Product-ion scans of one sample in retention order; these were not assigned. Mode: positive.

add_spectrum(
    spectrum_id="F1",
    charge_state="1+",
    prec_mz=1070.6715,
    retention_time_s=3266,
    peak_list=[(382.3526, 37), (396.8164, 40), (437.5222, 43), (452.7214, 38), (621.4980, 71), (642.6282, 35), (644.4912, 41), (717.8655, 61), (830.5399, 52), (893.8894, 35), (998.7992, 58), (1010.9377, 47), (1013.4312, 80), (1014.8087, 100), (1034.5479, 62), (1052.0114, 47), (1052.8347, 78), (1054.1145, 48)]
)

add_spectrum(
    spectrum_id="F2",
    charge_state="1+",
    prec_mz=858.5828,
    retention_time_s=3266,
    peak_list=[(111.1345, 4), (116.9688, 7), (125.0015, 4), (129.0800, 4), (134.1439, 4), (155.1226, 4), (174.9486, 4), (184.0751, 100), (195.0383, 16), (216.2034, 4), (237.2633, 4), (315.1078, 5), (377.6798, 4), (499.8519, 4), (574.2339, 5), (746.3671, 8), (802.4404, 15)]
)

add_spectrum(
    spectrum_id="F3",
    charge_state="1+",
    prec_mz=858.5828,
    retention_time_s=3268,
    peak_list=[(233.1179, 8), (581.6694, 15), (590.1080, 11), (603.7354, 11), (630.5555, 9), (652.2838, 13), (675.8296, 9), (770.4796, 11), (795.7012, 11), (798.0176, 10), (802.5291, 100), (803.7001, 13), (822.7311, 14), (823.7192, 17), (826.8665, 9), (839.9438, 22), (840.7938, 29), (841.5786, 21)]
)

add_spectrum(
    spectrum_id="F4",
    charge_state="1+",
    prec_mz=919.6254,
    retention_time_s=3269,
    peak_list=[(504.2859, 46), (548.5858, 25), (556.3597, 39), (638.4935, 80), (645.7783, 58), (648.6072, 37), (701.6531, 26), (713.5568, 65), (763.5164, 45), (773.9135, 25), (807.7429, 35), (859.6783, 24), (863.5846, 36), (873.9364, 36), (881.7911, 28), (885.7218, 38), (901.8938, 100), (902.7163, 28)]
)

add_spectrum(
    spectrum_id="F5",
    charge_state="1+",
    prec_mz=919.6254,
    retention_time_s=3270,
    peak_list=[(283.3112, 23), (496.5910, 24), (503.0214, 33), (543.3543, 23), (621.1741, 27), (627.5978, 26), (638.4420, 28), (651.5433, 36), (665.3655, 24), (766.6298, 24), (785.7023, 26), (804.6896, 36), (863.6417, 100), (874.6664, 38), (875.7084, 21), (883.6178, 40), (901.6478, 67), (902.7543, 46)]
)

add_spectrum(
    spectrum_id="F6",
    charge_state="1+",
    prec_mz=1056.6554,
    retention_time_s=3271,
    peak_list=[(453.2695, 22), (501.8433, 25), (510.6193, 38), (621.4008, 72), (622.3661, 38), (628.7579, 22), (633.6434, 49), (645.7557, 30), (681.6029, 52), (683.3130, 21), (756.0392, 21), (801.6926, 27), (848.8622, 36), (874.7922, 25), (1008.9801, 31), (1014.5358, 57), (1038.7030, 100), (1040.2091, 62)]
)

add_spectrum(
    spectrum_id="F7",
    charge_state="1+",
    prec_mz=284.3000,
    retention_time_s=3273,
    peak_list=[(114.1485, 4), (126.0740, 3), (143.1328, 2), (158.1841, 5), (178.1920, 2), (182.1219, 3), (200.2062, 5), (228.1523, 4), (247.2567, 5), (248.2915, 12), (249.2261, 58), (254.1582, 2), (266.2195, 17), (267.2303, 100)]
)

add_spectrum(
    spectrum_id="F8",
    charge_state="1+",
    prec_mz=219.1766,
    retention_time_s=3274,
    peak_list=[(97.1236, 7), (135.1029, 27), (141.0765, 72), (159.2009, 7), (161.1283, 18), (173.1769, 17), (177.1413, 18), (203.2334, 100), (204.2026, 19)]
)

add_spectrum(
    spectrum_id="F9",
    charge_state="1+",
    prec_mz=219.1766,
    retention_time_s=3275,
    peak_list=[(123.1359, 11), (141.0191, 15), (149.1157, 19), (160.0490, 16), (163.2037, 38), (176.1501, 6), (177.1599, 30), (191.2148, 20), (201.1900, 11), (203.2542, 100)]
)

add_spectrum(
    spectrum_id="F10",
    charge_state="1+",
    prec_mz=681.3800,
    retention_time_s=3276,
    peak_list=[(195.1324, 4), (423.3639, 58), (467.5038, 3), (475.4135, 2), (521.7611, 2), (616.4529, 6), (621.3647, 15), (622.3531, 100), (623.1191, 4), (625.4074, 9), (627.0646, 4), (628.3051, 5), (636.5549, 3), (639.4787, 9), (646.3575, 9), (663.4499, 14), (664.4135, 2), (673.1686, 3)]
)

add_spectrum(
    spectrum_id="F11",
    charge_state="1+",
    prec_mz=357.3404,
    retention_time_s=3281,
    peak_list=[(95.0864, 14), (96.1005, 10), (109.1023, 18), (121.1029, 23), (133.0661, 32), (133.1025, 19), (135.1183, 16), (140.1496, 11), (236.0262, 11), (240.1102, 11), (241.1401, 13), (285.0143, 34), (287.0097, 100), (288.9445, 11), (312.0521, 12), (339.2742, 12), (339.3068, 16)]
)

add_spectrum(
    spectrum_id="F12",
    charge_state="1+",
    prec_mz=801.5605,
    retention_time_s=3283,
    peak_list=[(203.0769, 6), (219.1284, 100), (560.3115, 4), (728.4535, 7), (784.0094, 10), (784.6741, 19)]
)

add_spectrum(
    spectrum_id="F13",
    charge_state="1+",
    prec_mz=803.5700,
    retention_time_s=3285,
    peak_list=[(116.9124, 4), (132.9713, 5), (184.0744, 9), (219.1763, 100), (220.1798, 79), (221.1827, 17), (301.0134, 4), (314.2628, 4), (335.1895, 5), (411.7163, 4), (421.0459, 4), (428.3670, 4), (455.3418, 5), (474.0310, 4), (540.4773, 4), (598.6146, 5), (668.4391, 4)]
)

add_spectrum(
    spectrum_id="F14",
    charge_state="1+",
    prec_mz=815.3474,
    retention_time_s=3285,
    peak_list=[(116.9692, 28), (184.0753, 35), (185.0789, 3), (195.0382, 100)]
)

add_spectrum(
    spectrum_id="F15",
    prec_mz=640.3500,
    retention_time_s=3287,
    peak_list=[(388.2068, 3), (433.1898, 6), (434.1036, 8), (583.3514, 5), (584.2814, 16), (605.3849, 3), (622.2939, 12), (623.3595, 100), (624.1558, 6)]
)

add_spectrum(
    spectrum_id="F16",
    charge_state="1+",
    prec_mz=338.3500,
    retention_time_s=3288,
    peak_list=[(95.1157, 8), (97.0789, 19), (109.1411, 8), (111.1134, 10), (123.1316, 8), (125.1579, 4), (151.1432, 6), (153.1719, 4), (191.1211, 4), (247.2312, 5), (249.3029, 16), (265.2579, 15), (267.2357, 98), (268.1828, 4), (285.2557, 100), (303.3194, 25), (321.3070, 62), (322.3277, 6)]
)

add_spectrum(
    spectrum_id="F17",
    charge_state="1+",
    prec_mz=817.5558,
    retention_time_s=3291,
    peak_list=[(116.9688, 9), (140.9307, 5), (163.1133, 60), (165.1598, 6), (184.0752, 49), (195.0378, 25), (196.0437, 7), (219.1765, 100), (387.1007, 8), (416.6735, 7), (470.2355, 8), (505.4172, 6), (509.1676, 10), (520.4559, 6), (535.2347, 6), (576.2772, 10), (618.3797, 6), (735.6983, 6)]
)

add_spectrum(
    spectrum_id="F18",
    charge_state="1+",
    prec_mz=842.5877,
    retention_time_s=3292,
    peak_list=[(108.0621, 4), (184.0753, 100), (259.1689, 6), (263.2219, 4), (311.7784, 4), (320.3347, 6), (334.0891, 4), (372.2641, 4), (393.8772, 5), (406.2040, 5), (411.3340, 4), (453.1120, 5), (553.7903, 5), (624.3668, 15), (625.3799, 5), (697.1210, 5), (759.6655, 4), (787.3361, 5)]
)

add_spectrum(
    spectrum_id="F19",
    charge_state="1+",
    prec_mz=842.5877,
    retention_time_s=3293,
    peak_list=[(184.1338, 12), (406.2644, 13), (623.0676, 12), (624.4402, 95), (625.6138, 18), (656.6379, 8), (657.6749, 18), (702.4434, 12), (782.7736, 12), (783.7323, 11), (784.8242, 11), (785.7700, 10), (786.4131, 13), (787.4900, 34), (807.8235, 18), (824.6694, 100), (825.7567, 21), (826.5967, 8)]
)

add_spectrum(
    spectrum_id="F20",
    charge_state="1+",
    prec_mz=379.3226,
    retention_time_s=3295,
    peak_list=[(97.0814, 7), (111.1098, 8), (137.0733, 5), (151.1521, 5), (165.2117, 4), (193.2348, 3), (207.2254, 5), (249.2238, 5), (263.2582, 3), (309.3563, 5), (311.1830, 42), (319.2167, 4), (322.8393, 5), (333.3830, 4), (343.3256, 21), (360.3535, 8), (361.3797, 100), (362.4185, 8)]
)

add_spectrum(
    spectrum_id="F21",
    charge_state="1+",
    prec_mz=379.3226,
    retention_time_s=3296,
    peak_list=[(95.1174, 4), (97.1266, 5), (125.1437, 3), (165.1780, 5), (179.2104, 5), (207.2563, 3), (235.2615, 4), (239.2289, 4), (249.2961, 3), (253.3142, 3), (267.3139, 3), (277.2506, 4), (311.1972, 43), (323.2939, 5), (343.3789, 22), (351.3887, 3), (361.4013, 100), (362.3336, 14)]
)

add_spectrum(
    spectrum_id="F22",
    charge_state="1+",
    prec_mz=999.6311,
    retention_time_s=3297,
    peak_list=[(283.2602, 28), (309.2953, 38), (414.3623, 26), (574.4618, 38), (589.2916, 25), (615.3123, 49), (643.4537, 43), (678.3738, 37), (690.8650, 44), (702.6194, 100), (758.3243, 40), (825.9663, 41), (896.9592, 23), (899.9462, 22), (914.5692, 37), (937.4683, 25), (981.8038, 37), (982.7008, 27)]
)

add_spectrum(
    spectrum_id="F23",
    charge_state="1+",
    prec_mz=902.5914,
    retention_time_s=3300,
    peak_list=[(424.1791, 10), (469.9661, 10), (515.6548, 10), (546.3534, 11), (590.2870, 10), (592.3412, 11), (601.6229, 14), (603.6466, 100), (621.3068, 27), (623.4041, 17), (650.5306, 15), (691.5364, 12), (788.1816, 14), (846.4399, 12), (857.5955, 11), (866.7417, 13), (885.0035, 25), (886.0083, 27)]
)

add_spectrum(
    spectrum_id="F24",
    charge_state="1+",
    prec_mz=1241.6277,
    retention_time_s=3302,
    peak_list=[(376.3668, 5), (565.2034, 10), (621.3613, 100), (622.0260, 13), (717.0184, 7), (767.6285, 6), (835.2170, 7), (899.7480, 4), (948.6312, 8), (1001.8820, 7), (1080.5590, 6), (1167.9701, 10), (1187.7188, 8), (1197.6853, 4), (1209.6931, 6), (1223.5913, 19)]
)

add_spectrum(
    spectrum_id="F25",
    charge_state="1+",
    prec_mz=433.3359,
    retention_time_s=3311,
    peak_list=[(127.1360, 75), (141.1702, 82), (149.0177, 9), (167.0270, 4), (245.0883, 3), (273.2591, 4), (275.2056, 73), (279.1568, 7), (287.7600, 3), (289.1226, 100), (289.7347, 3), (293.2207, 41), (307.2444, 37), (321.1001, 9), (377.1004, 38), (378.1736, 4), (414.4807, 3), (416.3615, 3)]
)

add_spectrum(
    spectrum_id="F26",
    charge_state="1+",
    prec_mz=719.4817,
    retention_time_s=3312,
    peak_list=[(184.0752, 100), (185.0788, 11), (578.5305, 3)]
)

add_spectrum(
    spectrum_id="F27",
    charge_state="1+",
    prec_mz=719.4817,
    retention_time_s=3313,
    peak_list=[(184.0494, 43), (185.0833, 6), (435.4883, 9), (502.1960, 5), (509.3518, 5), (557.5188, 5), (577.6622, 8), (578.5917, 100), (579.2142, 6), (580.1913, 4), (621.5498, 5), (647.7097, 14), (657.2307, 4), (659.6642, 4), (663.5133, 7), (687.8361, 6), (701.6018, 31), (702.5702, 13)]
)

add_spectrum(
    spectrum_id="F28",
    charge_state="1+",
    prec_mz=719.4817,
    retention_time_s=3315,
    peak_list=[(184.0667, 57), (185.0548, 9), (451.1236, 5), (477.5620, 4), (533.4769, 5), (573.4241, 5), (577.7401, 5), (578.5410, 100), (579.4091, 6), (611.8551, 5), (647.6619, 7), (655.8516, 7), (659.5795, 8), (662.2734, 6), (663.4570, 28), (683.8064, 6), (701.6837, 31), (702.6039, 18)]
)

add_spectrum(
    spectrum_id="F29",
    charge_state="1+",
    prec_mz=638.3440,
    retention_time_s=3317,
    peak_list=[(131.0851, 7), (180.1477, 7), (367.3454, 6), (369.3857, 6), (475.7548, 7), (487.2786, 8), (509.1727, 8), (526.1880, 18), (548.1140, 7), (574.8564, 6), (581.2440, 15), (582.2518, 100)]
)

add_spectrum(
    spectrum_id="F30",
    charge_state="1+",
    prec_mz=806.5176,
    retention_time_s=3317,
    peak_list=[(152.0084, 6), (184.0754, 17), (195.0382, 1), (219.1768, 5), (241.1591, 4), (370.1779, 21), (588.3475, 16), (806.5165, 100)]
)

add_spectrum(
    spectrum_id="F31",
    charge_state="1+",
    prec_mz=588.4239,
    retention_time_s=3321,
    peak_list=[(109.1024, 17), (152.0085, 97), (193.0515, 26), (194.0544, 23), (206.1192, 20), (219.1761, 100), (221.1200, 19), (241.1602, 24), (249.1146, 59), (250.1185, 94), (251.1221, 37), (259.3216, 17), (262.1828, 17), (263.1897, 26), (267.1435, 19), (277.1829, 28), (278.1868, 39), (370.1777, 74)]
)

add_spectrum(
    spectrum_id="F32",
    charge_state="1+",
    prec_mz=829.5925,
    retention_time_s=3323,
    peak_list=[(203.1726, 8), (219.0645, 100), (393.2106, 5), (611.3610, 3), (623.4357, 2), (634.4897, 2), (661.3517, 3), (717.4891, 6), (769.5972, 3), (770.5165, 7), (771.6780, 5), (772.5889, 4), (773.6028, 32), (783.6246, 3), (794.5973, 4), (810.7189, 4), (811.6179, 19), (812.5573, 10)]
)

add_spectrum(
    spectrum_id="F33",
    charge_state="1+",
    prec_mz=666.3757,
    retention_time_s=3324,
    peak_list=[(215.1454, 3), (223.0542, 3), (271.2086, 7), (279.1175, 9), (335.1805, 11), (433.1591, 5), (453.1276, 6), (509.1905, 40), (565.2541, 16), (621.3168, 100)]
)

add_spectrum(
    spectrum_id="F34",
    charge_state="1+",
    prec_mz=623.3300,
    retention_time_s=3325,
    peak_list=[(147.1185, 3), (148.1216, 2), (189.1662, 1), (239.0500, 1), (245.0004, 2), (247.0041, 1), (295.1134, 1), (296.1169, 1), (321.0332, 1), (322.0351, 1), (377.0952, 2), (378.0986, 2), (379.1009, 1), (433.1589, 12), (434.1621, 21), (435.1647, 11), (566.2559, 1), (623.3239, 100)]
)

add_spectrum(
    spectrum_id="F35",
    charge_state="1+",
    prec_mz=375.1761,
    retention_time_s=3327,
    peak_list=[(263.0498, 43), (319.1129, 100), (375.1761, 69)]
)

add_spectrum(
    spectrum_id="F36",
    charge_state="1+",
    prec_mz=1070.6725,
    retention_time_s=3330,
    peak_list=[(255.1535, 7), (448.4996, 12), (637.7975, 8), (643.5973, 7), (746.2816, 15), (747.9443, 11), (832.6621, 7), (941.0403, 9), (957.5830, 10), (958.7356, 10), (965.2172, 7), (1010.9094, 8), (1013.6952, 13), (1014.7532, 100), (1034.9592, 14), (1035.7179, 7), (1052.4937, 17), (1053.8513, 20)]
)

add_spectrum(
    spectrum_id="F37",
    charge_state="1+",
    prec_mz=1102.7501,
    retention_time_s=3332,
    peak_list=[(492.7672, 50), (604.4685, 59), (669.2808, 58), (685.3590, 71), (768.9003, 90), (790.6799, 65), (797.6602, 100), (816.0278, 59), (889.8529, 53), (1018.4606, 66), (1034.2948, 59), (1045.7192, 84), (1047.9083, 78), (1058.7125, 67), (1067.7341, 55), (1073.3120, 85), (1084.7731, 80), (1085.8284, 62)]
)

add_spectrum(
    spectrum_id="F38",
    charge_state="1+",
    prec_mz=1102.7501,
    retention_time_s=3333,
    peak_list=[(442.2770, 51), (465.0953, 52), (583.3611, 45), (630.3856, 38), (808.8270, 40), (809.5249, 42), (814.4684, 43), (1003.8881, 59), (1008.6033, 42), (1015.1406, 36), (1016.7179, 46), (1043.7847, 66), (1045.8048, 100), (1050.4550, 52), (1053.7407, 56), (1066.6102, 40), (1083.3546, 81), (1084.7155, 54)]
)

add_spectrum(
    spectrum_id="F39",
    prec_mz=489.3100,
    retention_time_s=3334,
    peak_list=[(328.2547, 4), (376.1629, 6), (377.1741, 12), (417.3962, 2), (431.3509, 2), (432.2946, 30), (433.2214, 100), (471.4399, 4)]
)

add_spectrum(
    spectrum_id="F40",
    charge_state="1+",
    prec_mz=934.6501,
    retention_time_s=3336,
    peak_list=[(527.3965, 7), (583.4462, 3), (637.3710, 8), (639.7465, 3), (675.4532, 6), (692.7577, 6), (693.4501, 22), (731.5275, 38), (748.5870, 14), (749.4387, 100), (750.0789, 5), (787.6096, 12), (804.3484, 5), (805.4814, 20), (843.6343, 11), (861.7273, 5), (899.7323, 10), (916.6829, 5)]
)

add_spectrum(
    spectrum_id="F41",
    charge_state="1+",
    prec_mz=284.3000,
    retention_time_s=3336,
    peak_list=[(102.1209, 5), (112.1144, 3), (129.1688, 4), (130.1561, 5), (136.1559, 3), (149.1259, 4), (153.1474, 4), (158.1773, 10), (186.2076, 4), (192.1971, 3), (209.9081, 3), (212.2215, 4), (214.2226, 4), (227.8723, 6), (249.2138, 53), (256.3174, 8), (266.2122, 43), (267.2511, 100)]
)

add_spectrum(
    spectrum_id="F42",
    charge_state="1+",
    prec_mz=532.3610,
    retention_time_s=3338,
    peak_list=[(319.1120, 4), (375.1760, 99), (431.2390, 100), (487.3022, 44), (532.3602, 8)]
)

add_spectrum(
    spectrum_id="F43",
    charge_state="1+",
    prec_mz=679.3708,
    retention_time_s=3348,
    peak_list=[(184.1219, 22), (309.1936, 16), (355.4182, 24), (398.2545, 16), (529.4991, 21), (531.5784, 17), (565.3375, 14), (589.6586, 34), (597.3262, 15), (607.7651, 16), (618.5114, 16), (621.5337, 97), (622.4375, 14), (623.4407, 27), (647.4294, 18), (660.5282, 31), (661.4499, 100), (662.7238, 17)]
)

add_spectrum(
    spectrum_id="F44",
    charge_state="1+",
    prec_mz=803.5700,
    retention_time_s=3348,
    peak_list=[(122.1098, 5), (125.9551, 4), (193.2447, 4), (207.9738, 6), (214.0401, 5), (219.1765, 100), (220.1801, 85), (221.1832, 19), (283.9292, 4), (426.5074, 4), (462.9067, 4), (469.4606, 5), (509.1705, 7), (542.0156, 6), (563.7837, 5), (669.1965, 5), (741.5182, 4), (758.7360, 5)]
)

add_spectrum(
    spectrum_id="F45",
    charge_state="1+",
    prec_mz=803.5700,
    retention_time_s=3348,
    peak_list=[(203.1596, 8), (204.1904, 5), (219.1560, 100), (220.1573, 84), (221.1484, 20), (561.2729, 3), (562.2800, 3), (617.5647, 3), (729.3817, 4), (730.4468, 14), (784.8557, 4), (785.8879, 16), (786.6014, 44)]
)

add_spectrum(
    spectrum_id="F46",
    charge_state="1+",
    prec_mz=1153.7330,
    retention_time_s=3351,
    peak_list=[(264.1040, 18), (521.2397, 23), (533.4406, 17), (549.3444, 19), (550.3846, 23), (720.3767, 23), (721.7538, 21), (725.4227, 23), (846.7230, 31), (862.5221, 28), (954.2029, 17), (961.2296, 18), (963.5747, 55), (1058.9915, 22), (1083.6133, 100), (1095.9208, 21), (1103.8201, 25), (1136.5203, 50)]
)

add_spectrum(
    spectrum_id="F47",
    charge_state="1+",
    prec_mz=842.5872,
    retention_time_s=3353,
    peak_list=[(354.3678, 22), (355.3937, 33), (387.2285, 12), (406.2090, 12), (558.2030, 13), (589.5272, 11), (624.3381, 100), (625.4761, 38), (657.5399, 16), (731.3828, 11), (783.5939, 17), (787.4231, 62), (797.7307, 12), (807.6967, 23), (818.1759, 14), (824.7137, 67), (825.5082, 24), (831.1545, 13)]
)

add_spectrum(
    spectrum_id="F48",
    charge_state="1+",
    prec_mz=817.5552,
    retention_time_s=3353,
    peak_list=[(116.9690, 4), (126.9810, 3), (163.1133, 24), (179.1076, 5), (184.0751, 26), (195.0373, 10), (207.1765, 3), (219.1763, 100), (313.7182, 3), (336.1946, 30), (364.1912, 4), (425.6795, 3), (430.1758, 3), (498.3037, 5), (509.1674, 5), (554.3677, 6), (576.2636, 3), (765.3986, 4)]
)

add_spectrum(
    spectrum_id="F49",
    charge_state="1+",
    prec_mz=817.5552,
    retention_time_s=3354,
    peak_list=[(184.1298, 4), (195.0523, 4), (219.1534, 48), (526.3812, 9), (554.4305, 4), (575.1433, 3), (576.2866, 100), (582.3464, 5), (630.8585, 4), (632.3515, 86), (688.3794, 85), (689.0780, 3), (743.2539, 3), (744.4067, 30), (761.5844, 4), (772.5331, 70), (799.2910, 7), (800.4500, 17)]
)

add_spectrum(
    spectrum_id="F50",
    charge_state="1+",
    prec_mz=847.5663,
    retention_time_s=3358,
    peak_list=[(97.0659, 9), (163.1134, 5), (205.1607, 21), (219.1765, 100), (334.1795, 7), (552.3487, 15), (770.5176, 6)]
)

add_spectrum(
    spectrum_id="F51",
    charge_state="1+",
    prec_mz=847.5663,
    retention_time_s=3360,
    peak_list=[(219.1446, 12), (468.2132, 3), (524.3104, 3), (552.3905, 71), (574.3390, 3), (580.3414, 4), (742.5243, 2), (769.7103, 3), (770.5740, 100), (771.2522, 3), (798.5460, 7), (812.5779, 5)]
)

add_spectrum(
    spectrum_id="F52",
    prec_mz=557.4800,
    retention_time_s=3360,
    peak_list=[(183.0923, 9), (214.9614, 9), (272.9572, 11), (276.2414, 9), (282.2821, 13), (293.2655, 10), (299.3106, 9), (301.2666, 11), (302.2495, 10), (319.2794, 12), (414.3798, 12), (500.2498, 22), (501.2519, 84), (522.4713, 26), (522.5807, 9), (523.4565, 43), (533.4157, 9), (540.4825, 100)]
)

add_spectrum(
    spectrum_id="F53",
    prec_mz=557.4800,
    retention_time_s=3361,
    peak_list=[(276.2466, 5), (281.2744, 5), (293.2441, 5), (301.3690, 5), (414.3656, 6), (428.4517, 2), (430.4644, 3), (435.3943, 3), (485.5672, 8), (497.1867, 3), (500.2736, 9), (501.3318, 43), (505.5307, 8), (512.4651, 13), (522.4655, 30), (523.5687, 14), (539.4556, 38), (540.4795, 100)]
)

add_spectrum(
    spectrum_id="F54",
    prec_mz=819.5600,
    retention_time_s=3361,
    peak_list=[(116.0941, 5), (157.1339, 5), (163.1134, 12), (164.1155, 6), (184.0753, 100), (185.0789, 10), (219.1768, 34), (220.1802, 23), (336.1974, 12), (337.1952, 7), (338.2042, 7), (505.6081, 5), (509.1573, 5), (534.8219, 5), (606.3478, 5), (631.6169, 5), (669.9346, 5), (782.5963, 5)]
)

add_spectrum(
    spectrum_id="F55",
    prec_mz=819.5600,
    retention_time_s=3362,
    peak_list=[(184.0242, 13), (219.2094, 15), (555.3875, 9), (576.3197, 21), (577.3417, 57), (578.2776, 72), (602.4175, 10), (632.6764, 15), (633.6072, 33), (634.3516, 39), (689.3312, 20), (690.4669, 61), (746.4119, 20), (763.5969, 9), (774.3853, 100), (784.0443, 10), (801.6271, 10), (802.6667, 18)]
)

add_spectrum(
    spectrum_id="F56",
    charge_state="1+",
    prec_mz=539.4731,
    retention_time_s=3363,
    peak_list=[(281.2679, 2), (282.2610, 4), (395.3526, 10), (449.3945, 13), (467.3997, 100), (520.5258, 2), (521.4656, 45), (522.2038, 4)]
)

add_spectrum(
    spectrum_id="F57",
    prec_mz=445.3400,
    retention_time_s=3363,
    peak_list=[(95.0866, 13), (97.1022, 11), (105.0347, 5), (109.1023, 13), (121.1019, 7), (123.1182, 9), (135.1193, 4), (137.1337, 4), (149.0249, 100), (149.0478, 5), (151.1495, 4), (163.1504, 4), (167.0340, 4), (359.0319, 12), (388.1214, 7), (389.1251, 15), (417.4130, 11), (427.3992, 4)]
)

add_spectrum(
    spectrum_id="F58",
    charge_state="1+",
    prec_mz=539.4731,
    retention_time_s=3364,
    peak_list=[(281.2801, 3), (282.2830, 4), (395.3780, 10), (449.4287, 13), (467.4463, 100), (468.0943, 4), (520.8679, 3), (521.5334, 46)]
)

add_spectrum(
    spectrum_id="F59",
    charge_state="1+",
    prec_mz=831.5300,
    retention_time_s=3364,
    peak_list=[(146.9829, 2), (163.1134, 13), (184.0751, 25), (219.1764, 100), (220.1798, 6), (231.1387, 2), (294.1114, 18), (360.1591, 5), (378.1696, 17), (480.1685, 4), (484.2142, 3)]
)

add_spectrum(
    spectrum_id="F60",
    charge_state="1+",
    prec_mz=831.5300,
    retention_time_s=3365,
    peak_list=[(219.0997, 37), (378.1581, 48), (484.1597, 66), (540.2599, 31), (568.4489, 12), (590.3286, 14), (596.3198, 74), (646.3928, 28), (702.3517, 42), (758.4897, 28), (771.6204, 12), (772.6245, 8), (775.5643, 9), (786.5345, 100), (796.6783, 12), (813.0316, 14), (813.9371, 17), (814.5924, 33)]
)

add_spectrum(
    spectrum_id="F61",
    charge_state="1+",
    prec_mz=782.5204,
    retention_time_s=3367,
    peak_list=[(184.0754, 29), (219.1766, 100), (260.1674, 49), (303.1737, 23), (346.1801, 35), (564.3495, 2)]
)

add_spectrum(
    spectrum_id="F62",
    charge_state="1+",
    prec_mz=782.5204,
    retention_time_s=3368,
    peak_list=[(184.0446, 4), (219.1595, 4), (260.1743, 42), (303.1741, 9), (346.1542, 42), (346.8443, 2), (564.3771, 100)]
)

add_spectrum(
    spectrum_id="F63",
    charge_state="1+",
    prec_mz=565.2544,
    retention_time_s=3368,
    peak_list=[(219.1765, 87), (220.1799, 68), (223.0541, 26), (260.1676, 19), (261.1707, 17), (271.2083, 22), (279.1172, 30), (281.2983, 27), (282.2822, 100), (299.3091, 52), (309.3291, 26), (310.3136, 98), (327.3405, 58), (346.1795, 17), (347.1828, 20), (453.1289, 22), (509.1910, 44), (565.2539, 28)]
)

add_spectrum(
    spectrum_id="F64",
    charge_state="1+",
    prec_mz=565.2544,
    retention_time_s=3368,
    peak_list=[(219.1391, 7), (260.1501, 6), (261.1455, 6), (271.3155, 9), (279.1770, 6), (281.2909, 55), (282.2627, 10), (299.3181, 15), (309.3308, 57), (310.3070, 12), (327.3470, 20), (335.1821, 17), (346.2084, 48), (347.1830, 60), (453.1909, 6), (493.4820, 5), (509.2011, 100), (547.5887, 16)]
)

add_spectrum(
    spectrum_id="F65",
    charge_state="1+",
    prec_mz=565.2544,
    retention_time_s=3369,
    peak_list=[(215.2000, 5), (219.1154, 6), (220.1904, 5), (260.1802, 7), (261.1750, 6), (271.1948, 13), (279.1551, 6), (299.2616, 15), (309.3666, 51), (310.3014, 9), (327.3615, 18), (335.1453, 18), (346.1597, 56), (347.1856, 60), (453.1472, 7), (493.5465, 6), (509.2299, 100), (547.6244, 18)]
)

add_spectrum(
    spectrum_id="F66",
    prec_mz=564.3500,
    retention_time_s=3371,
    peak_list=[(219.1765, 100), (260.1672, 27), (346.1797, 35), (564.3488, 3)]
)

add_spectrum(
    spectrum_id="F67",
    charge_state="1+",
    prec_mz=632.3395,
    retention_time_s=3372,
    peak_list=[(153.9298, 2), (156.1398, 18), (174.1506, 100), (175.1544, 8), (239.0849, 2), (243.1892, 2), (257.9684, 2), (264.2702, 3), (325.0755, 2), (325.3139, 17), (326.3161, 4), (334.0391, 3), (347.2960, 3), (400.8520, 2), (440.0281, 2), (440.4144, 38), (441.4193, 15), (626.3482, 2)]
)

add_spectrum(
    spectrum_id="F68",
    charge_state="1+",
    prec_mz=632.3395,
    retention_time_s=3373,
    peak_list=[(163.0497, 13), (174.0901, 32), (325.3423, 6), (347.3465, 12), (440.3823, 100), (441.3699, 24), (504.1472, 4), (515.5302, 4), (520.3727, 8), (569.5493, 6), (571.5464, 5), (574.6744, 5), (575.4517, 5), (576.2948, 38), (596.6038, 4), (613.6147, 19), (614.5487, 28), (615.6176, 15)]
)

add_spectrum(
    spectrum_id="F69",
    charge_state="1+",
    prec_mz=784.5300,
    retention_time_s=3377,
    peak_list=[(184.0755, 100), (185.0789, 3), (219.1768, 42), (220.1801, 33), (221.1833, 7), (260.1675, 17), (261.1710, 16), (262.1737, 4), (303.1739, 7), (304.1769, 7), (305.1798, 2), (346.1802, 10), (347.1832, 12), (348.1856, 5)]
)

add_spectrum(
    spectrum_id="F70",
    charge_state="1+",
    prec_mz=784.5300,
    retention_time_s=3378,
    peak_list=[(184.0225, 34), (219.1585, 4), (220.1649, 4), (260.0989, 44), (261.0982, 32), (262.1396, 11), (303.1796, 8), (304.1646, 10), (346.1402, 32), (347.1208, 38), (348.1261, 16), (564.4794, 21), (565.3804, 92), (566.3539, 100), (643.5319, 4), (749.5347, 5), (766.4600, 6), (767.5424, 5)]
)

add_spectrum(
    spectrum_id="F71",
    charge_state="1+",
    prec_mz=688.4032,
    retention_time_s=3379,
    peak_list=[(184.1594, 39), (355.2800, 7), (364.3416, 16), (431.2710, 36), (432.1279, 13), (433.2861, 11), (447.2967, 10), (547.5823, 9), (625.6777, 10), (630.5035, 16), (632.4390, 16), (633.3468, 8), (644.5818, 9), (652.6061, 10), (656.5867, 8), (658.7664, 9), (670.6620, 79), (671.5886, 100)]
)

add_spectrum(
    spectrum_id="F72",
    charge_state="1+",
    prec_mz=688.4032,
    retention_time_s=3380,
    peak_list=[(184.1095, 23), (185.0755, 9), (339.2651, 9), (341.0873, 10), (342.9339, 9), (431.1046, 9), (432.1177, 16), (433.0949, 16), (470.7847, 10), (511.4665, 12), (547.5992, 10), (625.6198, 14), (628.5515, 10), (632.5085, 39), (653.5307, 13), (669.9385, 10), (670.6377, 59), (671.6484, 100)]
)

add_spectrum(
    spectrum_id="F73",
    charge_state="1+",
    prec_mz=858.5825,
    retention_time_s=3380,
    peak_list=[(116.9692, 20), (117.9737, 5), (147.0974, 5), (165.1266, 5), (184.0752, 100), (185.0780, 7), (195.0379, 74), (196.0407, 11), (219.1763, 6), (228.9772, 5), (233.8317, 5), (318.2488, 5), (389.7075, 5), (515.3773, 6), (567.7966, 5), (597.9327, 5), (640.3810, 5), (770.6611, 6)]
)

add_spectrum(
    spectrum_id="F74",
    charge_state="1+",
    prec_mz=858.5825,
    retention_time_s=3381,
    peak_list=[(184.0515, 19), (195.0433, 32), (220.2039, 25), (357.9000, 19), (640.4280, 43), (652.4913, 23), (653.4922, 28), (769.6390, 18), (796.7960, 24), (798.8920, 17), (800.4761, 28), (801.7552, 23), (802.6654, 74), (803.5889, 28), (823.8236, 55), (840.7357, 86), (841.6771, 58), (858.5929, 100)]
)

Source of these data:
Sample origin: Mus musculus
Instrument: LTQ Orbitrap Velos
Preparation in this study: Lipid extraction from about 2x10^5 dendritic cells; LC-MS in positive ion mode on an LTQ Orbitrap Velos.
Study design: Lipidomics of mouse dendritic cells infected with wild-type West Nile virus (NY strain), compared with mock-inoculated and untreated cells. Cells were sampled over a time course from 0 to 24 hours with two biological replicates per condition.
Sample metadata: material: dendritic cells; treatment: West Nile virus wild type (WNV-NY); method: lipidomics, positive mode, LTQ Orbitrap Velos; time: 4 h
Data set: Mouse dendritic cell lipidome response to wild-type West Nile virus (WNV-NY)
